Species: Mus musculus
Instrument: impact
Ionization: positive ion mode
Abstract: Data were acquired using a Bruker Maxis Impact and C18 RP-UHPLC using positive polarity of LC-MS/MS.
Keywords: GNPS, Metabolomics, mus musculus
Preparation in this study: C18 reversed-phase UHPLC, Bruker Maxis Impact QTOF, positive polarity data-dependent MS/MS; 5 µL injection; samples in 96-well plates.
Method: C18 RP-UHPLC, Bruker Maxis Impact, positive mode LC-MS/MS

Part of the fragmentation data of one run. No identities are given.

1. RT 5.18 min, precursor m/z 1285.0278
# ProductMz	Intensity
241.1160	517
340.1821	521
489.2337	320
503.2495	978
583.3186	1000
584.3230	337
638.3419	476
640.3552	312
1032.5970	328
1085.5616	315

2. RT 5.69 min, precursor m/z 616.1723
# ProductMz	Intensity
393.9646	26
498.1493	21
539.9997	71
555.1616	35
557.1571	336
558.0140	32
558.1579	114
559.1703	20
614.1747	68
616.1714	1000

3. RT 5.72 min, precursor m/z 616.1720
# ProductMz	Intensity
475.9905	27
477.9824	20
539.9999	60
555.1600	45
557.1570	398
558.0123	32
558.1597	121
559.1613	34
614.1750	85
616.1710	1000

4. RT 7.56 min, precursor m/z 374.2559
# ProductMz	Intensity
95.0842	110
112.0264	130
131.0005	418
149.0107	440
167.0204	155
197.1187	102
319.1918	288
337.2034	1000
338.2057	161
355.2118	136

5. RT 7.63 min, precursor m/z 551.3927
# ProductMz	Intensity
130.9994	146
149.0102	180
197.1179	339
206.1233	286
243.1418	146
319.1919	157
337.2030	655
338.2052	171
374.2559	1000
374.7579	578

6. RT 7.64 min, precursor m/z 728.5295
# ProductMz	Intensity
197.1183	78
206.1230	62
243.1413	64
337.2030	91
374.2558	1000
374.7575	524
375.2585	155
375.7608	29
377.2642	986
378.2676	161

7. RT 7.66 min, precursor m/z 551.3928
# ProductMz	Intensity
131.0005	149
149.0104	229
197.1180	467
206.1225	349
243.1410	156
319.1923	177
337.2033	736
338.2049	144
374.2557	1000
374.7570	543

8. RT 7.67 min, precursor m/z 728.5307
# ProductMz	Intensity
197.1174	48
206.1231	45
243.1417	34
337.2025	72
374.2555	479
374.7579	259
375.2573	65
377.2639	1000
378.2676	156

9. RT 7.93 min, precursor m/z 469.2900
# ProductMz	Intensity
168.9793	42
186.9458	111
205.9885	36
313.2785	66
331.2152	51
343.2222	428
344.2286	102
467.3333	43
469.2902	1000

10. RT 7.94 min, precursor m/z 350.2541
# ProductMz	Intensity
95.0843	83
112.0271	338
130.9990	406
149.0100	322
167.0224	172
223.0490	396
295.1937	161
313.2036	865
331.2143	1000
332.2139	187

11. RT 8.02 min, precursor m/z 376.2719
# ProductMz	Intensity
112.0274	547
131.0001	283
149.0119	337
167.0216	161
223.0471	340
321.2084	198
339.2190	1000
340.2227	213
357.2289	278
358.2374	94

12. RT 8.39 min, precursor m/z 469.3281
# ProductMz	Intensity
187.0362	1000
188.0354	87
205.0470	62
311.2947	109
319.2601	93
320.2611	43
368.3491	137
469.3246	291

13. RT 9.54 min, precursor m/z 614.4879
# ProductMz	Intensity
308.3308	422
309.3331	102
342.3149	1000
343.3189	341
455.3979	621
456.3994	190
467.4192	156
468.4221	59
483.3930	115
614.4892	160

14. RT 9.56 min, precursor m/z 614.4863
# ProductMz	Intensity
308.3311	424
309.3358	131
342.3150	1000
343.3173	326
455.3996	535
456.4002	139
467.4160	119
483.3907	78
611.4161	54
614.4848	172

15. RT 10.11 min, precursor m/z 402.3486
# ProductMz	Intensity
136.0516	330
137.0586	1000
138.0655	365
139.0694	47
150.0659	165
163.0743	83
177.0904	705
178.0960	62
191.1047	60
402.3483	432

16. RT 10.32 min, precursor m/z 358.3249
# ProductMz	Intensity
161.0949	91
203.1424	118
205.1572	54
217.1576	91
219.1739	1000
220.1774	165
273.2176	160
343.2976	136
344.3034	69
358.3205	88

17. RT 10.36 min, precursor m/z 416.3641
# ProductMz	Intensity
123.0797	31
150.0669	195
151.0746	1000
152.0796	153
164.0822	28
177.0906	73
191.1062	181
192.1102	29
205.1216	31
416.3647	271

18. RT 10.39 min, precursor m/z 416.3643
# ProductMz	Intensity
122.0720	28
123.0799	42
150.0667	182
151.0746	1000
152.0794	165
177.0902	44
191.1065	153
192.1107	23
205.1223	27
416.3643	180

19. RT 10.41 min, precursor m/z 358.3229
# ProductMz	Intensity
161.0966	57
163.1095	21
203.1434	142
205.1606	54
217.1571	55
219.1742	1000
220.1763	134
273.2218	116
343.2985	157
344.3011	40

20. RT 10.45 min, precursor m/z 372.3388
# ProductMz	Intensity
175.1118	44
177.1262	49
217.1583	244
232.1809	34
233.1509	48
233.1890	1000
234.1919	121
235.1939	41

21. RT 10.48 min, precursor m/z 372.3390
# ProductMz	Intensity
177.1308	40
217.1582	197
233.1898	1000
234.1943	193

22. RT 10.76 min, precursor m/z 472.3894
# ProductMz	Intensity
164.0836	227
165.0913	474
205.1227	407
207.1002	104
219.1371	479
220.1388	99
428.3629	388
429.3630	96
430.3798	1000
431.3810	274

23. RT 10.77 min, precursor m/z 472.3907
# ProductMz	Intensity
165.0907	146
177.1280	36
179.1051	62
205.1224	504
206.1256	80
219.1372	280
415.3580	36
428.3657	52
430.3811	1000
431.3845	330

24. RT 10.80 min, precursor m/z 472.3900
# ProductMz	Intensity
165.0905	683
166.0928	92
179.1074	79
205.1221	633
206.1244	91
233.1535	211
360.3029	80
430.3802	1000
431.3848	392
432.3859	82
